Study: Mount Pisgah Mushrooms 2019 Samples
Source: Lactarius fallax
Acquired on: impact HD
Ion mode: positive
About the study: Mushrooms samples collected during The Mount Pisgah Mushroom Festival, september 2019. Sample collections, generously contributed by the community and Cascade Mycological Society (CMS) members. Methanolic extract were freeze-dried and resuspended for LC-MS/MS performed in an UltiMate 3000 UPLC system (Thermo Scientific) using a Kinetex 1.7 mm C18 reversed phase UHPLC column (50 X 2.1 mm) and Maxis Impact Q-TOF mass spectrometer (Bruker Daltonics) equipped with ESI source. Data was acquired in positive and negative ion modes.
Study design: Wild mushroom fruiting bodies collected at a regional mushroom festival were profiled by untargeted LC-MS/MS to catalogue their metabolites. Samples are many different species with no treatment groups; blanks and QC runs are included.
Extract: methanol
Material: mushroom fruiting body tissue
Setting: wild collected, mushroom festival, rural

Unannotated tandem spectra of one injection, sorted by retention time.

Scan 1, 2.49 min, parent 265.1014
-----
120.0547 ... 100
116.0439 ... 20
103.0263 ... 11
121.0577 ... 8
70.0329 ... 7
91.0242 ... 5
129.0757 ... 4
-----

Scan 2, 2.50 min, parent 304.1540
-----
188.0508 ... 100
159.0697 ... 73
146.0369 ... 51
132.0556 ... 36
144.0574 ... 35
170.0390 ... 22
130.0403 ... 15
205.0787 ... 15
72.0497 ... 13
189.0520 ... 10
86.0655 ... 9
160.0715 ... 9
145.0582 ... 9
132.0777 ... 6
142.0413 ... 6
160.0541 ... 6
287.1258 ... 5
118.0378 ... 5
143.0482 ... 4
129.0754 ... 4
117.0302 ... 4
70.0332 ... 4
-----

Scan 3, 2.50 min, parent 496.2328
-----
496.2338 ... 100
236.0840 ... 15
335.1570 ... 15
478.2194 ... 13
452.2085 ... 9
264.0787 ... 7
220.0866 ... 4
129.0799 ... 3
479.2181 ... 3
70.0324 ... 3
383.1825 ... 3
237.0881 ... 2
453.2003 ... 2
185.0750 ... 2
366.1574 ... 2
213.1030 ... 2
255.1199 ... 2
282.1319 ... 2
175.0973 ... 2
102.0262 ... 2
86.0681 ... 2
187.0886 ... 2
-----

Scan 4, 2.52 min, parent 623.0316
-----
623.0321 ... 100
540.0031 ... 87
477.9832 ... 33
558.0164 ... 28
393.9620 ... 17
475.9879 ... 16
455.9825 ... 13
415.9672 ... 11
413.9711 ... 10
541.0082 ... 10
331.9433 ... 10
351.9505 ... 6
289.9296 ... 6
353.9461 ... 5
-----

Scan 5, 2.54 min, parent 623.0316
-----
623.0308 ... 100
540.0038 ... 87
477.9854 ... 34
558.0132 ... 27
475.9888 ... 16
393.9629 ... 16
455.9833 ... 14
415.9634 ... 13
541.0076 ... 10
413.9710 ... 10
351.9489 ... 8
331.9437 ... 6
289.9314 ... 6
457.9799 ... 5
353.9477 ... 4
373.9547 ... 4
291.9239 ... 4
-----

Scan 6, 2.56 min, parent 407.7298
-----
323.1860 ... 100
371.2106 ... 47
230.1232 ... 45
353.1976 ... 28
324.1890 ... 27
129.0773 ... 19
210.0946 ... 18
372.2112 ... 18
120.0534 ... 17
196.1152 ... 16
212.1110 ... 15
245.1707 ... 15
164.0853 ... 11
389.2190 ... 11
233.1486 ... 10
197.1120 ... 10
86.0671 ... 8
169.1137 ... 8
183.1328 ... 7
258.1214 ... 7
231.1229 ... 7
240.1068 ... 7
-----

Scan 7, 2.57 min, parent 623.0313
-----
623.0319 ... 100
540.0027 ... 82
477.9844 ... 38
558.0145 ... 27
393.9629 ... 21
475.9897 ... 20
455.9827 ... 18
413.9709 ... 14
331.9430 ... 12
541.0058 ... 12
415.9650 ... 11
351.9492 ... 11
289.9296 ... 5
457.9802 ... 5
395.9585 ... 4
269.9214 ... 4
-----

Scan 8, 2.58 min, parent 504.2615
-----
359.1614 ... 100
245.0775 ... 58
256.1302 ... 52
262.1042 ... 36
86.0657 ... 36
284.1260 ... 31
70.0331 ... 28
159.0703 ... 25
243.1169 ... 25
129.0769 ... 24
342.6927 ... 22
257.1340 ... 20
110.0445 ... 19
125.0448 ... 19
183.1284 ... 19
360.1658 ... 19
230.1299 ... 18
201.1042 ... 18
199.0920 ... 16
196.0901 ... 15
116.0436 ... 15
357.2401 ... 14
-----

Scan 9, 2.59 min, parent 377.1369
-----
243.0718 ... 100
377.1361 ... 36
172.0660 ... 15
244.0749 ... 12
216.0591 ... 8
198.0477 ... 6
200.0625 ... 5
359.1255 ... 4
-----

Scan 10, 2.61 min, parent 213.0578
-----
149.0366 ... 100
121.0392 ... 67
167.0492 ... 46
107.0212 ... 42
139.0510 ... 37
79.0235 ... 32
77.0076 ... 28
105.0168 ... 20
95.0211 ... 17
105.0422 ... 13
125.0341 ... 12
93.0396 ... 11
122.0438 ... 9
169.0521 ... 9
154.0513 ... 9
91.0230 ... 7
111.0538 ... 6
211.1246 ... 6
150.0395 ... 6
84.9301 ... 5
146.9860 ... 5
97.0366 ... 4
-----

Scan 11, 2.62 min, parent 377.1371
-----
243.0715 ... 100
377.1365 ... 25
172.0662 ... 21
244.0749 ... 13
216.0586 ... 10
198.0470 ... 8
200.0639 ... 7
359.1251 ... 5
120.0539 ... 4
-----

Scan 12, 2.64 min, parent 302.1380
-----
159.0697 ... 100
132.0560 ... 34
130.0404 ... 17
170.0381 ... 15
144.0559 ... 10
160.0725 ... 10
114.0278 ... 10
142.0417 ... 8
285.1161 ... 5
86.0665 ... 4
125.0475 ... 4
116.0440 ... 4
172.0556 ... 4
144.0771 ... 3
84.0499 ... 3
153.0800 ... 3
-----

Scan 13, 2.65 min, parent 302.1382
-----
159.0693 ... 100
132.0555 ... 33
170.0385 ... 19
130.0403 ... 13
116.0437 ... 10
114.0280 ... 10
144.0576 ... 8
285.1096 ... 6
160.0737 ... 6
142.0404 ... 6
129.0773 ... 5
172.0564 ... 4
171.0450 ... 3
-----

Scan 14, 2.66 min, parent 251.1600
-----
251.1600 ... 100
137.0833 ... 99
70.0328 ... 77
138.0858 ... 7
165.0673 ... 4
169.0067 ... 4
97.0384 ... 3
-----

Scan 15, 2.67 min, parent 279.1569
-----
86.0666 ... 100
120.0548 ... 51
104.0790 ... 16
69.0367 ... 9
166.0632 ... 9
121.0570 ... 7
87.0696 ... 5
177.0688 ... 3
-----

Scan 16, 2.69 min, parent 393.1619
-----
130.0250 ... 100
262.1503 ... 25
217.0642 ... 25
84.0142 ... 23
154.0277 ... 18
137.9976 ... 15
200.0346 ... 9
120.9710 ... 8
120.0554 ... 7
88.0094 ... 7
159.0622 ... 7
129.0783 ... 7
127.0862 ... 6
86.0662 ... 6
110.0431 ... 5
166.0629 ... 5
195.0947 ... 5
186.0015 ... 5
116.0427 ... 5
131.0271 ... 5
171.0528 ... 5
70.0310 ... 5
-----

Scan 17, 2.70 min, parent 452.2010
-----
145.0375 ... 100
99.0274 ... 40
199.0528 ... 37
130.0252 ... 22
153.0423 ... 22
181.0401 ... 20
256.0775 ... 14
220.1189 ... 13
127.0250 ... 11
136.0150 ... 9
146.0405 ... 8
84.0138 ... 8
274.0887 ... 7
185.0778 ... 6
211.0530 ... 6
200.0587 ... 4
257.0616 ... 4
100.0308 ... 4
159.0587 ... 3
110.0433 ... 3
116.0434 ... 3
86.0661 ... 3
-----

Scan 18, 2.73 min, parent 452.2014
-----
145.0372 ... 100
99.0269 ... 47
199.0528 ... 35
130.0247 ... 21
153.0431 ... 19
181.0406 ... 14
127.0252 ... 12
256.0773 ... 9
220.1195 ... 9
146.0397 ... 8
84.0139 ... 7
274.0883 ... 6
177.0122 ... 6
211.0536 ... 6
136.0147 ... 5
217.0635 ... 4
200.0557 ... 3
100.0294 ... 3
-----

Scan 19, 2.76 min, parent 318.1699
-----
188.0504 ... 100
146.0358 ... 38
86.0668 ... 29
205.0784 ... 8
159.0687 ... 8
144.0567 ... 7
189.0540 ... 5
170.0381 ... 5
120.0540 ... 3
144.0220 ... 3
132.0556 ... 3
-----

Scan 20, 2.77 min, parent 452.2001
-----
145.0376 ... 100
177.0128 ... 76
130.0253 ... 72
199.0517 ... 45
99.0269 ... 43
153.0438 ... 24
129.0770 ... 23
195.0255 ... 23
181.0405 ... 18
86.0668 ... 17
177.9957 ... 17
278.0636 ... 15
175.0967 ... 14
256.0779 ... 13
183.1299 ... 12
120.0532 ... 12
116.0446 ... 11
131.0231 ... 11
102.0259 ... 10
288.0503 ... 10
306.0649 ... 10
274.0916 ... 9
-----

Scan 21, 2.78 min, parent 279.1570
-----
120.0549 ... 100
86.0667 ... 56
121.0576 ... 11
166.0652 ... 11
103.0265 ... 11
-----

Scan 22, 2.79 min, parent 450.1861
-----
145.0376 ... 100
130.0250 ... 59
177.0124 ... 57
175.0991 ... 34
199.0539 ... 24
120.0536 ... 24
110.0437 ... 23
99.0259 ... 23
278.0663 ... 20
70.0337 ... 19
218.0364 ... 18
86.0666 ... 17
334.1251 ... 15
158.0698 ... 15
84.0150 ... 13
159.0674 ... 13
203.0801 ... 12
393.1293 ... 12
217.0641 ... 12
260.0571 ... 12
173.0710 ... 11
212.0889 ... 11
-----

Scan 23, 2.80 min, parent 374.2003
-----
215.0635 ... 100
271.1300 ... 100
272.1332 ... 14
216.0697 ... 13
330.2084 ... 9
86.0665 ... 6
287.1230 ... 5
372.2220 ... 5
327.1928 ... 5
243.1336 ... 5
197.1095 ... 4
120.0538 ... 4
110.0440 ... 4
170.0379 ... 3
-----

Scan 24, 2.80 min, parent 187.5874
-----
142.0981 ... 100
175.0427 ... 94
146.0371 ... 90
174.0425 ... 89
115.0275 ... 87
159.0422 ... 86
142.0377 ... 62
161.0498 ... 62
116.9702 ... 59
139.0259 ... 57
186.0658 ... 57
109.0376 ... 52
160.0560 ... 52
84.9267 ... 51
147.0403 ... 51
149.0815 ... 51
107.0275 ... 50
127.0438 ... 50
162.9765 ... 48
164.0905 ... 47
-----

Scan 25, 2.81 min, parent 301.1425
-----
301.1427 ... 100
227.1012 ... 23
201.0837 ... 19
241.1179 ... 11
246.0841 ... 11
187.0667 ... 7
202.0899 ... 7
242.1237 ... 4
228.1040 ... 4
245.0759 ... 3
174.0582 ... 2
188.0730 ... 2
213.0833 ... 1
200.0757 ... 1
247.0880 ... 1
239.0725 ... 1
214.0914 ... 1
203.0943 ... 1
-----

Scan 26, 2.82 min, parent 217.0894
-----
155.0477 ... 100
111.0176 ... 77
173.0601 ... 41
83.0193 ... 40
101.0322 ... 18
127.0507 ... 18
113.0322 ... 17
99.0159 ... 14
137.0361 ... 5
112.0194 ... 4
156.0497 ... 4
87.0174 ... 4
84.0196 ... 3
174.0627 ... 3
129.0301 ... 3
-----

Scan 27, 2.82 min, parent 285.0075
-----
108.0168 ... 100
155.9891 ... 76
92.0201 ... 65
129.9916 ... 8
109.0210 ... 6
156.9920 ... 5
157.9841 ... 4
110.0330 ... 3
65.0066 ... 3
-----

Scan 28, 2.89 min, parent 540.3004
-----
183.1290 ... 100
211.1263 ... 55
312.1437 ... 34
187.0878 ... 33
215.0856 ... 16
326.1976 ... 12
116.0432 ... 11
184.1335 ... 10
70.0333 ... 10
212.1292 ... 8
86.0680 ... 6
425.2331 ... 6
313.1455 ... 6
229.1384 ... 6
229.0852 ... 5
328.1560 ... 5
397.2366 ... 4
427.2375 ... 4
197.1082 ... 3
188.0908 ... 3
142.0632 ... 3
-----

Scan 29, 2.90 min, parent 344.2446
-----
313.1429 ... 100
86.0673 ... 68
225.0856 ... 58
185.1460 ... 35
273.1088 ... 35
314.1451 ... 25
187.0881 ... 23
144.0416 ... 17
183.0930 ... 13
161.0697 ... 13
142.0612 ... 13
170.0387 ... 13
226.0817 ... 12
72.0464 ... 12
120.0539 ... 12
274.1136 ... 11
95.0320 ... 9
132.0609 ... 9
315.1461 ... 8
70.0316 ... 8
262.0613 ... 7
186.1524 ... 7
-----

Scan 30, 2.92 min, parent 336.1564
-----
136.0373 ... 100
148.0382 ... 49
204.1056 ... 45
137.0406 ... 6
149.0405 ... 4
120.0551 ... 4
232.1867 ... 4
205.1080 ... 3
-----

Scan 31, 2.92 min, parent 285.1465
-----
285.1474 ... 100
137.0830 ... 43
194.0863 ... 13
149.0836 ... 11
103.0267 ... 11
107.0220 ... 10
120.0548 ... 7
195.0849 ... 6
95.0230 ... 6
102.0250 ... 5
266.1691 ... 5
193.0756 ... 4
130.0388 ... 4
168.0628 ... 4
84.0475 ... 3
189.0935 ... 3
239.0508 ... 3
150.0886 ... 3
167.0450 ... 3
261.0247 ... 3
197.0856 ... 3
232.0477 ... 3
-----

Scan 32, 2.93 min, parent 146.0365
-----
91.0246 ... 100
117.0305 ... 64
118.0389 ... 51
92.0285 ... 9
119.0410 ... 7
89.0084 ... 6
90.0169 ... 4
-----

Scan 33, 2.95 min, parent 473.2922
-----
201.1049 ... 100
86.0666 ... 44
229.1015 ... 34
183.0927 ... 27
245.1706 ... 22
102.0268 ... 10
202.1077 ... 9
211.0899 ... 8
156.0801 ... 7
185.1467 ... 7
132.0771 ... 7
72.0490 ... 6
342.1924 ... 5
215.1207 ... 5
170.0374 ... 4
183.1297 ... 4
129.0786 ... 4
243.1191 ... 4
197.1084 ... 4
230.1046 ... 4
149.0365 ... 3
229.1373 ... 3
-----

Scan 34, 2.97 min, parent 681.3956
-----
453.2396 ... 100
566.3285 ... 92
436.2137 ... 60
425.2438 ... 55
212.0846 ... 51
325.1773 ... 47
340.1489 ... 45
622.0281 ... 42
408.2170 ... 40
454.2434 ... 34
538.3331 ... 33
269.1081 ... 32
521.3024 ... 32
567.3341 ... 27
549.2994 ... 24
295.1293 ... 18
354.2039 ... 18
323.1230 ... 18
426.2464 ... 17
382.2020 ... 15
229.1146 ... 14
681.3950 ... 14
-----

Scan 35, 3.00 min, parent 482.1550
-----
207.0293 ... 100
233.0453 ... 34
174.0462 ... 14
173.0387 ... 11
208.0317 ... 11
189.0173 ... 10
86.0682 ... 6
250.0769 ... 6
234.0479 ... 5
145.0397 ... 5
407.1186 ... 5
261.0435 ... 5
209.0260 ... 4
179.0321 ... 4
130.0256 ... 4
205.0498 ... 4
161.0186 ... 4
353.1076 ... 4
84.0149 ... 4
161.0397 ... 4
-----

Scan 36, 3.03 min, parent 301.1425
-----
301.1422 ... 100
245.0765 ... 47
246.0840 ... 31
187.0667 ... 23
186.0584 ... 8
247.0844 ... 4
257.0768 ... 4
299.1620 ... 3
244.0425 ... 3
188.0676 ... 3
218.0513 ... 2
227.0992 ... 2
217.0789 ... 2
170.0404 ... 2
-----

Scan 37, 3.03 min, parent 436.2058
-----
161.9999 ... 100
143.9874 ... 39
187.0952 ... 33
115.9903 ... 27
361.1666 ... 13
86.0657 ... 10
163.0050 ... 9
129.0411 ... 7
70.0321 ... 7
130.0250 ... 7
290.1330 ... 7
142.0076 ... 6
120.0539 ... 5
211.1251 ... 5
263.1224 ... 5
140.0498 ... 5
170.0056 ... 5
177.0815 ... 5
116.0426 ... 5
130.0614 ... 4
84.0131 ... 4
164.0063 ... 4
-----

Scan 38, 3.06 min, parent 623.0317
-----
623.0316 ... 100
540.0046 ... 91
477.9858 ... 34
558.0157 ... 26
475.9898 ... 21
393.9630 ... 19
455.9834 ... 16
415.9662 ... 13
541.0070 ... 12
413.9715 ... 9
331.9424 ... 9
351.9492 ... 7
289.9314 ... 6
457.9818 ... 5
353.9467 ... 5
125.9666 ... 4
-----

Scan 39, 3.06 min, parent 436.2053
-----
161.9994 ... 100
187.0956 ... 36
143.9881 ... 27
115.9902 ... 18
141.0239 ... 13
290.1303 ... 10
111.0893 ... 9
200.1004 ... 9
163.0024 ... 8
170.0403 ... 8
291.1322 ... 7
361.1725 ... 6
120.0541 ... 6
130.0256 ... 6
69.0376 ... 6
188.1001 ... 5
145.0414 ... 5
70.0331 ... 4
117.9864 ... 4
170.0053 ... 3
199.0537 ... 3
272.1231 ... 3
-----

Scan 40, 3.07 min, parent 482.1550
-----
207.0300 ... 100
208.0316 ... 14
86.0652 ... 12
116.0440 ... 11
120.0559 ... 11
173.0369 ... 9
233.0460 ... 8
480.1768 ... 8
197.1091 ... 8
480.2736 ... 7
243.1198 ... 7
261.0497 ... 7
129.0778 ... 7
145.0399 ... 7
174.0472 ... 7
136.0497 ... 7
84.0157 ... 6
254.1351 ... 6
165.0860 ... 6
130.0265 ... 5
175.0995 ... 5
179.0275 ... 5
-----

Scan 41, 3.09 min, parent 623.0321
-----
623.0316 ... 100
540.0048 ... 75
477.9864 ... 28
558.0159 ... 24
393.9630 ... 16
455.9837 ... 13
475.9895 ... 11
413.9700 ... 11
415.9670 ... 11
541.0065 ... 10
331.9433 ... 7
457.9774 ... 5
289.9304 ... 5
351.9497 ... 4
-----

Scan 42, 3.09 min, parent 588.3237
-----
215.1214 ... 100
243.1191 ... 41
225.1084 ... 40
197.1100 ... 38
86.0674 ... 30
372.1666 ... 28
102.0279 ... 23
170.0375 ... 16
198.1134 ... 14
213.1034 ... 14
474.1534 ... 13
365.1453 ... 13
130.0250 ... 12
185.0782 ... 10
243.0749 ... 10
244.1210 ... 10
216.1283 ... 10
84.0144 ... 10
326.1594 ... 10
558.0159 ... 9
201.1043 ... 9
231.0398 ... 8
-----

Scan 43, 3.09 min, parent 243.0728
-----
172.0660 ... 100
198.0479 ... 73
243.0722 ... 51
216.0587 ... 43
170.0503 ... 27
187.0651 ... 20
145.0532 ... 10
200.0643 ... 8
173.0701 ... 7
157.0437 ... 5
130.0397 ... 5
139.0088 ... 5
103.0275 ... 5
118.0398 ... 5
217.0591 ... 5
109.0751 ... 4
215.0899 ... 4
190.0810 ... 3
105.0419 ... 3
-----

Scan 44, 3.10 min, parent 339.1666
-----
339.1664 ... 100
128.0432 ... 14
337.1535 ... 13
112.0855 ... 10
177.0747 ... 7
225.1039 ... 6
120.0549 ... 6
170.0403 ... 6
107.0216 ... 6
86.0669 ... 6
193.0625 ... 6
182.0259 ... 5
194.0957 ... 5
163.0558 ... 5
176.0244 ... 5
229.1058 ... 4
232.1853 ... 4
132.0773 ... 4
137.0358 ... 4
213.0544 ... 4
117.9551 ... 4
180.0842 ... 4
-----

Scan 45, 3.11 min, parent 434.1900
-----
159.0617 ... 100
162.0003 ... 26
287.1292 ... 25
179.0278 ... 24
202.1073 ... 18
127.0867 ... 18
160.0648 ... 11
359.1537 ... 9
233.0429 ... 7
75.9902 ... 7
99.0523 ... 7
130.0259 ... 6
143.9881 ... 6
115.9897 ... 5
129.0403 ... 5
142.0086 ... 4
161.0590 ... 4
109.0742 ... 4
84.0147 ... 3
184.0956 ... 3
288.1299 ... 3
-----

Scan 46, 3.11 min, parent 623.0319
-----
623.0322 ... 100
540.0042 ... 89
477.9841 ... 29
558.0167 ... 24
393.9635 ... 18
455.9832 ... 15
475.9891 ... 14
415.9655 ... 11
413.9708 ... 10
541.0070 ... 9
331.9427 ... 6
351.9500 ... 5
289.9300 ... 4
457.9809 ... 4
287.9343 ... 4
-----

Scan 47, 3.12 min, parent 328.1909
-----
243.1341 ... 100
328.1919 ... 29
244.1392 ... 13
241.1200 ... 12
230.0723 ... 12
86.0651 ... 10
187.0662 ... 9
188.0776 ... 7
204.0807 ... 6
86.0277 ... 6
284.1246 ... 5
255.1327 ... 5
162.0367 ... 5
256.1414 ... 4
201.0807 ... 4
257.0677 ... 3
123.0160 ... 3
154.0294 ... 3
146.0928 ... 3
231.0845 ... 3
192.0683 ... 3
-----

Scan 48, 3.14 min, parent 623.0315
-----
623.0316 ... 100
540.0031 ... 95
477.9859 ... 33
558.0143 ... 28
393.9631 ... 22
475.9893 ... 19
455.9825 ... 16
413.9695 ... 14
415.9652 ... 13
331.9430 ... 12
541.0067 ... 9
351.9495 ... 9
289.9299 ... 7
287.9349 ... 5
457.9814 ... 5
353.9469 ... 5
125.9664 ... 4
559.0160 ... 4
290.9131 ... 4
-----

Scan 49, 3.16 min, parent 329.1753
-----
329.1751 ... 100
187.0667 ... 86
175.0656 ... 19
243.1333 ... 18
188.0708 ... 11
87.0145 ... 4
227.1010 ... 3
244.1370 ... 3
-----

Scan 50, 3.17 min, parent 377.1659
-----
159.0617 ... 100
122.0009 ... 21
127.0857 ... 13
84.0148 ... 9
109.0732 ... 7
160.0644 ... 7
161.0566 ... 6
142.0085 ... 6
130.0255 ... 5
188.0182 ... 4
177.0698 ... 4
248.1150 ... 4
-----

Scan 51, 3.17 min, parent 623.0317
-----
623.0310 ... 100
540.0035 ... 87
477.9847 ... 29
558.0155 ... 26
475.9887 ... 18
393.9637 ... 15
455.9826 ... 14
415.9653 ... 11
413.9688 ... 10
541.0054 ... 9
331.9456 ... 8
289.9311 ... 6
457.9788 ... 5
351.9507 ... 5
559.0187 ... 4
478.9868 ... 4
269.9239 ... 4
-----

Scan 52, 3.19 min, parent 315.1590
-----
315.1591 ... 100
187.0668 ... 44
259.0938 ... 16
186.0585 ... 14
260.1003 ... 7
188.0709 ... 5
227.1010 ... 5
243.1333 ... 4
255.1337 ... 2
242.1268 ... 2
158.0622 ... 1
-----

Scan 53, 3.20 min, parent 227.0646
-----
167.0388 ... 100
185.0504 ... 51
140.0256 ... 16
168.0410 ... 9
141.0281 ... 3
-----

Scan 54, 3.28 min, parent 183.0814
-----
95.0564 ... 100
137.0723 ... 95
119.0598 ... 75
109.0740 ... 67
91.0250 ... 54
95.0208 ... 20
93.0405 ... 20
81.0398 ... 16
79.0239 ... 16
105.0424 ... 15
120.0642 ... 12
117.0438 ... 11
104.0318 ... 11
77.0071 ... 9
109.0376 ... 9
67.0223 ... 9
122.0475 ... 8
103.0262 ... 8
72.0485 ... 8
107.0228 ... 7
165.0727 ... 7
96.0622 ... 7
-----

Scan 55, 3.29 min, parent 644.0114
-----
245.0605 ... 100
443.1353 ... 36
440.1573 ... 22
461.1424 ... 21
279.0431 ... 19
441.1628 ... 19
275.0650 ... 18
261.0235 ... 16
644.0031 ... 15
439.1595 ... 14
110.0442 ... 13
129.0758 ... 12
287.1282 ... 12
86.0675 ... 11
267.0454 ... 11
257.0582 ... 11
205.0655 ... 10
246.0616 ... 10
258.0574 ... 9
297.0525 ... 9
276.0710 ... 9
642.3699 ... 7
-----

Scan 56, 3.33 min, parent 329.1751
-----
329.1748 ... 100
243.1331 ... 36
187.0667 ... 33
244.1371 ... 8
274.1159 ... 7
273.1152 ... 7
188.0736 ... 6
175.0652 ... 5
172.0755 ... 5
191.0855 ... 3
125.9984 ... 3
257.0578 ... 2
170.0366 ... 2
145.0786 ... 2
231.1261 ... 2
276.0666 ... 2
271.0825 ... 2
278.0752 ... 2
227.1234 ... 2
198.0753 ... 2
265.0583 ... 2
133.0793 ... 2
-----

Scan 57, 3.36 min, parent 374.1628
-----
170.0392 ... 100
171.0412 ... 14
169.0547 ... 7
142.0397 ... 6
130.0418 ... 6
171.0864 ... 5
247.9196 ... 5
185.0773 ... 5
201.0531 ... 4
260.1248 ... 4
243.0858 ... 4
130.9772 ... 4
170.0061 ... 4
292.2159 ... 4
213.0313 ... 3
282.0572 ... 3
215.0631 ... 3
269.0655 ... 3
292.0483 ... 3
-----

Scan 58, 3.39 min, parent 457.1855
-----
122.0454 ... 100
457.1868 ... 28
221.0456 ... 14
123.0517 ... 12
150.0442 ... 5
291.0896 ... 4
81.0138 ... 4
179.0298 ... 4
191.0887 ... 4
-----

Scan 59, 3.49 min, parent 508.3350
-----
405.2671 ... 100
464.3430 ... 80
113.0447 ... 36
406.2695 ... 28
465.3450 ... 26
95.0312 ... 16
407.2742 ... 5
265.1420 ... 5
466.3477 ... 4
307.1917 ... 4
139.0883 ... 4
387.2643 ... 3
-----

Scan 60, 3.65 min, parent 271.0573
-----
243.0605 ... 100
195.0354 ... 59
225.0484 ... 51
167.0391 ... 39
185.0514 ... 24
169.0535 ... 17
244.0637 ... 13
196.0399 ... 8
168.0428 ... 7
197.0517 ... 7
211.0313 ... 7
213.0479 ... 6
271.0592 ... 6
181.0561 ... 6
226.0535 ... 5
128.0235 ... 4
229.0470 ... 4
140.0246 ... 3
155.0363 ... 3
-----

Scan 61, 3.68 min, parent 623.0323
-----
623.0316 ... 100
540.0035 ... 84
477.9855 ... 30
558.0162 ... 26
455.9838 ... 16
393.9633 ... 16
475.9888 ... 15
415.9652 ... 11
413.9703 ... 10
331.9417 ... 10
541.0067 ... 7
351.9519 ... 6
289.9311 ... 4
269.9239 ... 4
-----

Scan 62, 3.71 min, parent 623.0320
-----
623.0317 ... 100
540.0041 ... 86
477.9850 ... 33
558.0146 ... 29
393.9636 ... 17
475.9890 ... 16
455.9831 ... 15
415.9642 ... 11
413.9701 ... 10
541.0057 ... 9
331.9451 ... 8
351.9511 ... 5
269.9225 ... 5
291.9261 ... 5
395.9607 ... 5
373.9527 ... 4
457.9765 ... 4
289.9314 ... 4
-----

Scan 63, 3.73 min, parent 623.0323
-----
623.0319 ... 100
540.0047 ... 85
477.9849 ... 33
558.0146 ... 25
475.9888 ... 19
393.9630 ... 16
455.9816 ... 16
413.9701 ... 14
415.9679 ... 13
331.9418 ... 11
541.0070 ... 10
351.9510 ... 7
457.9782 ... 6
353.9456 ... 5
289.9303 ... 4
287.9347 ... 4
373.9562 ... 4
291.9258 ... 4
478.9872 ... 4
269.9234 ... 4
-----
